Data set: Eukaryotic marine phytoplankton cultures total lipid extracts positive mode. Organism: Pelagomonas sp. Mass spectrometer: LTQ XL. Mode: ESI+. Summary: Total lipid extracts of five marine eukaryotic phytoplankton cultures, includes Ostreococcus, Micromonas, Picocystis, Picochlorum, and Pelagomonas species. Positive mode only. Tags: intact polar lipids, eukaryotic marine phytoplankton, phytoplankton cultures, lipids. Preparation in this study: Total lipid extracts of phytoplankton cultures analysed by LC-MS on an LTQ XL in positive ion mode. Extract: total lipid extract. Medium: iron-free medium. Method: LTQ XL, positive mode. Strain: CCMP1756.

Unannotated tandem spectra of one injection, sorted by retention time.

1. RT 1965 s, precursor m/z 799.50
599.534 | 9999
598.631 | 5390
339.305 | 1505
597.563 | 1241
600.571 | 938
337.278 | 485

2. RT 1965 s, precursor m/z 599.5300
339.307 | 9999
338.384 | 2693
337.257 | 2484
243.222 | 564

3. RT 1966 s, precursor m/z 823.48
623.476 | 9999
624.480 | 1814
622.729 | 1367
760.487 | 1017
363.302 | 529

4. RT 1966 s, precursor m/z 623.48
363.282 | 9999
313.198 | 3454
243.203 | 1166
345.308 | 1014
239.207 | 806
181.122 | 722
197.199 | 718
361.213 | 706
195.142 | 630
229.246 | 581
201.131 | 504
209.101 | 495
337.158 | 482
211.043 | 477

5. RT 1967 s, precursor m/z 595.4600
335.341 | 9999
337.358 | 6523
243.250 | 2749
285.293 | 2644
173.142 | 804
208.955 | 715
233.259 | 668
311.305 | 529
181.195 | 502
205.234 | 500
503.677 | 472
213.248 | 418
223.228 | 417
207.204 | 414

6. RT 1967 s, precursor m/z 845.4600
645.482 | 9999
646.500 | 2447
385.297 | 1501

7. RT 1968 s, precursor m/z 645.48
385.306 | 9999
386.378 | 1335
243.291 | 1213
195.009 | 503

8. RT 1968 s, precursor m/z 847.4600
645.489 | 9999
646.563 | 7260
647.549 | 5126
385.318 | 1770
386.263 | 438
387.278 | 411

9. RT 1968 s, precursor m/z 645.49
385.311 | 9999
386.381 | 2412
243.201 | 1881
211.164 | 811
261.025 | 586
387.419 | 584
201.212 | 529
245.189 | 424
199.057 | 423
183.072 | 405

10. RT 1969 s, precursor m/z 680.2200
661.423 | 9999
662.437 | 5097
663.370 | 3386
623.258 | 2512
624.422 | 1111
604.972 | 1109
648.208 | 787
567.347 | 778
570.360 | 671
647.595 | 618
644.843 | 615
620.593 | 602
629.352 | 574
637.692 | 560

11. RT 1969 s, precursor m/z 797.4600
597.518 | 9999
337.304 | 1525
596.508 | 1262
598.514 | 894

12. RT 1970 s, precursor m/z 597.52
337.256 | 9999
339.346 | 1053
243.166 | 1027
335.340 | 752

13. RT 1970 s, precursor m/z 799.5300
599.544 | 9999
598.614 | 5512
600.544 | 2019
339.314 | 1924
597.698 | 1876
337.322 | 648
338.323 | 425

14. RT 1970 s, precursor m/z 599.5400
339.306 | 9999
338.327 | 2905
337.309 | 2558
340.407 | 557

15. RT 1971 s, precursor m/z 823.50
623.545 | 9999
622.726 | 2015
624.574 | 1869
760.651 | 1037
363.426 | 649
621.493 | 546

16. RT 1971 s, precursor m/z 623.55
363.322 | 9999
313.345 | 3662
243.229 | 1234
361.279 | 948
185.052 | 909
362.329 | 892
364.415 | 810
225.227 | 757
345.285 | 710
239.290 | 651
187.189 | 603
367.357 | 557
171.152 | 555
173.053 | 546

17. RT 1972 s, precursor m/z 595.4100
335.254 | 9999
337.229 | 6874
285.257 | 2802
243.261 | 1875
211.249 | 881
221.178 | 650
185.194 | 614
253.153 | 592
339.413 | 518
166.946 | 517
261.095 | 509
182.987 | 508
171.087 | 494
201.114 | 471

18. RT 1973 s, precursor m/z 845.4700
645.508 | 9999
646.482 | 2605
385.334 | 1455
644.804 | 724

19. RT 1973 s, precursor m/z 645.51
385.361 | 9999
243.231 | 1373
386.362 | 1224
335.370 | 525
387.373 | 423

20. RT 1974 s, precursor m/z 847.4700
645.471 | 9999
646.472 | 7084
647.530 | 4040
385.304 | 1505
386.305 | 556

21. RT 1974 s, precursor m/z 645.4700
385.270 | 9999
386.378 | 1780
243.146 | 1492
387.374 | 767
253.168 | 481
383.260 | 411

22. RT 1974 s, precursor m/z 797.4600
597.525 | 9999
596.766 | 2127
337.272 | 1500
598.591 | 856

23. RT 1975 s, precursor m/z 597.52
337.382 | 9999
339.415 | 1666
243.177 | 1130
335.245 | 878
336.322 | 529
319.184 | 506
261.226 | 415

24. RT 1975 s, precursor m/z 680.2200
661.344 | 9999
662.297 | 3134
619.157 | 2217
623.422 | 2209
663.353 | 2091
567.268 | 1747
624.513 | 1518
594.391 | 1479
643.246 | 1139
606.710 | 876
678.594 | 776
620.482 | 766
605.346 | 713
617.452 | 608

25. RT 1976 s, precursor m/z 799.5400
599.518 | 9999
598.592 | 7323
597.700 | 2517
339.305 | 1601
600.600 | 1315
338.279 | 641
337.259 | 591

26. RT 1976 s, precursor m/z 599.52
339.301 | 9999
338.326 | 4621
337.337 | 3942
340.392 | 1044
243.265 | 850
336.711 | 541
265.304 | 540
245.287 | 518

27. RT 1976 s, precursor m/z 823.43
623.522 | 9999
622.603 | 2417
621.531 | 1839
760.528 | 1017
624.616 | 890
363.381 | 745

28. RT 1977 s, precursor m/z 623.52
363.385 | 9999
362.371 | 1621
243.183 | 1308
313.323 | 1216
361.312 | 915
311.190 | 691
339.256 | 561
173.102 | 523
345.386 | 449
183.079 | 442
199.098 | 442
367.083 | 427

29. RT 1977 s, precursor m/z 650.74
593.412 | 9999
631.348 | 6088
632.380 | 6015
605.422 | 4184
588.943 | 2668
607.360 | 2600
594.327 | 2369
606.363 | 2199
590.147 | 2087
537.572 | 2010
633.394 | 1944
614.439 | 1882
456.137 | 1778
604.311 | 1767

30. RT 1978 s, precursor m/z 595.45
335.261 | 9999
337.346 | 5937
243.201 | 3017
285.259 | 2385
293.364 | 732
339.299 | 626
197.066 | 552
333.225 | 536
169.153 | 529
187.176 | 507
503.593 | 465
261.021 | 449
183.141 | 421
213.193 | 419

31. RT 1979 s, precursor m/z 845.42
645.465 | 9999
646.560 | 1821
385.283 | 1250

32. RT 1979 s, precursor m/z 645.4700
385.283 | 9999
386.406 | 1074
201.196 | 674
317.348 | 570
239.133 | 451
387.219 | 445
187.078 | 431

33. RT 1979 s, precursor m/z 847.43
645.501 | 9999
646.520 | 4838
647.533 | 2585
385.344 | 1206

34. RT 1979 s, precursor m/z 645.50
385.257 | 9999
386.373 | 1704
243.197 | 1194
335.290 | 639
387.398 | 599

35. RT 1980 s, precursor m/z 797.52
597.522 | 9999
337.298 | 1763
598.500 | 1422
596.518 | 1150

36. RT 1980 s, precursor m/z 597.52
337.220 | 9999
339.303 | 1228
243.190 | 1059
335.408 | 981
338.395 | 651
336.281 | 447

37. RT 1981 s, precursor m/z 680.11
661.369 | 9999
662.466 | 4553
663.465 | 3918
623.426 | 2401
619.179 | 1880
660.561 | 1546
647.289 | 1241
466.242 | 1096
624.462 | 1018
620.195 | 1001
650.499 | 944
625.266 | 873
592.718 | 865
635.494 | 817

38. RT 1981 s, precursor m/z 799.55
599.500 | 9999
598.541 | 8637
597.677 | 3171
339.317 | 1416
600.562 | 1217
337.211 | 1060
338.293 | 779

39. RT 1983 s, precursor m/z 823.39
623.505 | 9999
622.513 | 2937
621.502 | 2763
760.581 | 804
363.400 | 655
761.582 | 410

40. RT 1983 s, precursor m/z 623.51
363.250 | 9999
313.184 | 2612
362.286 | 1612
361.416 | 1240
243.196 | 1020
311.371 | 1005
197.111 | 777
183.103 | 615
239.185 | 553
327.389 | 531
195.111 | 508
217.117 | 441
245.258 | 420
345.351 | 419

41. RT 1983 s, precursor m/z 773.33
573.573 | 9999
313.285 | 1628
572.645 | 1080

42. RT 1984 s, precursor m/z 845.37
645.451 | 9999
385.375 | 1114
646.589 | 1054
643.470 | 562

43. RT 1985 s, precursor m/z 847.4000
645.511 | 9999
646.484 | 4387
647.518 | 1940
385.293 | 1014

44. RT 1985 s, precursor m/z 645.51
385.310 | 9999
386.315 | 1418
243.229 | 1269
387.326 | 621
185.049 | 504
261.137 | 406
197.119 | 401

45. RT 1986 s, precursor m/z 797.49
597.549 | 9999
596.724 | 2093
337.224 | 1611
598.574 | 1568
595.527 | 424

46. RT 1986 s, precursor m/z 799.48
598.507 | 9999
599.520 | 7284
597.476 | 2712
339.294 | 973
337.246 | 945
338.323 | 937
600.633 | 467

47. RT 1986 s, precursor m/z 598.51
337.287 | 9999
338.324 | 7987
339.311 | 5317
340.416 | 1819
243.279 | 1564
244.145 | 534
319.346 | 503
335.285 | 420

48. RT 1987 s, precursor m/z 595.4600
335.311 | 9999
337.337 | 4992
243.309 | 1618
285.295 | 1222
333.322 | 853
317.333 | 700
211.227 | 672
339.302 | 652
171.048 | 648
336.279 | 633
200.932 | 595
233.006 | 485
173.037 | 463
319.293 | 463

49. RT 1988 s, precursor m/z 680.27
661.331 | 9999
663.436 | 5629
662.231 | 4941
623.414 | 2888
642.971 | 1637
619.147 | 1335
605.544 | 1249
566.799 | 1122
540.486 | 880
468.188 | 805
594.514 | 729
561.365 | 720
634.237 | 699
465.242 | 687

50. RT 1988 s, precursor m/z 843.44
643.414 | 9999
385.435 | 1269
644.430 | 1169

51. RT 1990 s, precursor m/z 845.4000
645.412 | 9999
646.554 | 1468
385.326 | 1328
643.439 | 596

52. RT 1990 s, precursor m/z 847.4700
645.533 | 9999
646.508 | 4694
647.506 | 1717
385.298 | 1166

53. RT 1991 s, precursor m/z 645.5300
385.347 | 9999
386.386 | 2326
243.280 | 1025
201.070 | 418

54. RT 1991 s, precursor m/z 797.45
597.538 | 9999
337.219 | 1492
596.524 | 1290
598.571 | 603

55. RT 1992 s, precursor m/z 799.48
598.540 | 9999
599.513 | 6537
597.665 | 3237
337.284 | 1096
338.350 | 1052
339.313 | 755

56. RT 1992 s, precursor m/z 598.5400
337.221 | 9999
338.321 | 5620
339.336 | 3510
243.219 | 958
340.372 | 558
244.262 | 558
245.295 | 475

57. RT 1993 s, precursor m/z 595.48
335.283 | 9999
337.266 | 5654
243.186 | 4074
285.152 | 2178
201.124 | 1052
213.201 | 972
187.233 | 830
339.346 | 788
241.098 | 773
245.217 | 746
163.098 | 651
211.145 | 635
261.298 | 526
183.153 | 440

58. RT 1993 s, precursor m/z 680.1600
661.350 | 9999
663.441 | 3171
662.396 | 2121
623.292 | 1243
567.373 | 1134
619.088 | 1114
643.160 | 997
605.437 | 964
594.382 | 921
647.019 | 844
635.350 | 752
644.015 | 707
622.481 | 670
607.322 | 642

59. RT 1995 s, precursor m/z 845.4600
645.434 | 9999
646.476 | 2440
385.386 | 1151
643.488 | 493

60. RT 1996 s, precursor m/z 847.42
645.493 | 9999
646.501 | 5556
647.506 | 1809
385.330 | 1047

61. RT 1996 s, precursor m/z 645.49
385.226 | 9999
386.305 | 1265
243.261 | 1008
335.346 | 754
387.357 | 508
261.305 | 500
245.272 | 468

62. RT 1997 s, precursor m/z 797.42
597.516 | 9999
596.663 | 1639
337.351 | 1272
598.641 | 455
595.624 | 429

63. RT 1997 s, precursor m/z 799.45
598.484 | 9999
599.527 | 4992
597.505 | 2729
337.298 | 1286
338.335 | 980
339.336 | 604

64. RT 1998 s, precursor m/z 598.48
337.312 | 9999
338.304 | 6235
339.259 | 2451
340.303 | 1411
243.262 | 1163
319.301 | 644
317.232 | 605
335.381 | 501
336.369 | 456
245.224 | 449

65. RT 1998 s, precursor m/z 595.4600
335.267 | 9999
337.286 | 6078
285.333 | 2539
243.254 | 1848
261.138 | 870
173.089 | 803
497.423 | 638
317.352 | 605
333.164 | 529
241.222 | 470
209.190 | 469
185.031 | 449
215.141 | 408
163.212 | 402

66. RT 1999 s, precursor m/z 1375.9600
1343.611 | 9999
1340.756 | 9159
1337.123 | 7870
1349.125 | 7016
1350.570 | 5429
1344.842 | 2917
797.444 | 2912
1357.396 | 2243
757.593 | 2156
1243.569 | 2092
758.525 | 1988
798.189 | 1904
1333.143 | 1852
1358.909 | 1794

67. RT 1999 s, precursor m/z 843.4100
643.453 | 9999
644.573 | 1636
385.359 | 1166
781.562 | 457

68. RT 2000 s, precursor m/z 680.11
661.426 | 9999
662.467 | 3210
663.465 | 3059
622.892 | 2964
660.672 | 2208
623.527 | 1705
619.228 | 1653
648.814 | 906
567.331 | 816
620.579 | 732
618.187 | 632
468.519 | 561
433.313 | 469
484.196 | 465

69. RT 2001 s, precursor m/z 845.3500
645.527 | 9999
643.454 | 2372
385.295 | 1496
644.654 | 1307
646.544 | 912

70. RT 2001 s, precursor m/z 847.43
645.506 | 9999
646.505 | 4997
647.572 | 1351
385.274 | 1294

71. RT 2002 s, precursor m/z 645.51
385.290 | 9999
386.324 | 1775
243.290 | 1241
335.342 | 722
387.271 | 680
199.098 | 464
201.174 | 445
209.105 | 431

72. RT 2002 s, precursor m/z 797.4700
597.499 | 9999
596.598 | 2262
337.366 | 1614
598.590 | 1077
595.510 | 512

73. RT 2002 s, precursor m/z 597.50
337.309 | 9999
339.323 | 2018
335.335 | 966
338.309 | 655

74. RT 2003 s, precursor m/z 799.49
598.503 | 9999
599.512 | 4484
597.740 | 3635
337.341 | 1263
338.289 | 938
596.934 | 637
339.302 | 533

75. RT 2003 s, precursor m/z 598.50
337.275 | 9999
338.298 | 8163
339.398 | 2632
244.255 | 1020
340.370 | 849
243.265 | 646
335.358 | 594
319.284 | 468

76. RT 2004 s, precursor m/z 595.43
335.279 | 9999
337.195 | 3662
243.212 | 2309
285.299 | 1857
241.106 | 895
199.209 | 704
173.171 | 700
245.146 | 568
367.251 | 565
577.527 | 514
185.082 | 511
503.464 | 488
263.150 | 482
215.169 | 447

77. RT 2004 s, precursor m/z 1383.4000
1355.898 | 9999
1364.676 | 6357
1354.149 | 5585
1319.640 | 4985
1296.483 | 4585
1348.672 | 4558
1345.190 | 4272
1325.735 | 4150
1323.688 | 3798
1356.832 | 3281
1358.169 | 3108
1239.224 | 2929
1344.544 | 2893
996.428 | 2707

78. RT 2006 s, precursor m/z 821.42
621.519 | 9999
758.537 | 5180
620.727 | 2746
759.518 | 1892
757.772 | 1307
622.538 | 1124
619.402 | 902
361.298 | 749

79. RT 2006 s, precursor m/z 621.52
361.317 | 9999
363.400 | 3296
243.237 | 1666
335.119 | 1402
337.382 | 1166
336.306 | 1023
197.138 | 883
362.403 | 731
201.211 | 610
311.219 | 610
359.382 | 571
237.148 | 569
289.350 | 555
293.197 | 540

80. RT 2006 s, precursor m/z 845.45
645.511 | 9999
643.458 | 2622
644.497 | 1694
385.340 | 1564
646.614 | 1451

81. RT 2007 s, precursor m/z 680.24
661.348 | 9999
662.530 | 4221
623.114 | 3073
619.140 | 1494
663.422 | 1350
643.125 | 1042
567.302 | 948
605.658 | 886
620.720 | 860
632.879 | 803
649.250 | 669
644.065 | 652
606.522 | 609
516.843 | 594

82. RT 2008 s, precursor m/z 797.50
597.545 | 9999
596.645 | 2944
337.291 | 1877
598.555 | 1647
595.534 | 467

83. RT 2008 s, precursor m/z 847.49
645.450 | 9999
646.489 | 4970
647.545 | 1294
385.305 | 927

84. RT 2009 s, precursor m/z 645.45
385.364 | 9999
386.332 | 1426
243.251 | 1267
387.306 | 1050
261.183 | 505
245.289 | 462
317.234 | 413

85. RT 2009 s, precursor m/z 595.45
335.277 | 9999
337.219 | 4514
243.176 | 2348
285.342 | 1180
245.234 | 1162
201.127 | 740
187.177 | 584
211.190 | 579
174.978 | 526
183.056 | 478
233.215 | 465
339.228 | 424
173.113 | 405

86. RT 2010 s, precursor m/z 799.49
598.495 | 9999
599.507 | 3630
597.506 | 2744
337.343 | 920
338.281 | 728

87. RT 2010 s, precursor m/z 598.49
337.319 | 9999
338.321 | 6684
339.416 | 2807
243.211 | 1670
244.256 | 915
340.396 | 798
245.215 | 473

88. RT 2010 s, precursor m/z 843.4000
643.499 | 9999
644.469 | 1567
385.332 | 1283

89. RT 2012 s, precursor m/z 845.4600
645.486 | 9999
644.610 | 3401
643.494 | 2237
646.481 | 2198
385.321 | 1723
386.443 | 442

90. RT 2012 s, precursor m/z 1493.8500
1467.828 | 9999
1468.581 | 8510
1450.155 | 7333
1470.021 | 6699
1453.245 | 5517
1464.345 | 4958
1451.906 | 4223
1429.602 | 2990
1432.079 | 2400
1465.015 | 2195
1458.344 | 2129
938.564 | 1987
1419.235 | 1944
1475.695 | 1936

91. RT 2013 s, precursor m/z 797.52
597.475 | 9999
596.470 | 2859
337.211 | 1567
598.484 | 1251
595.398 | 848
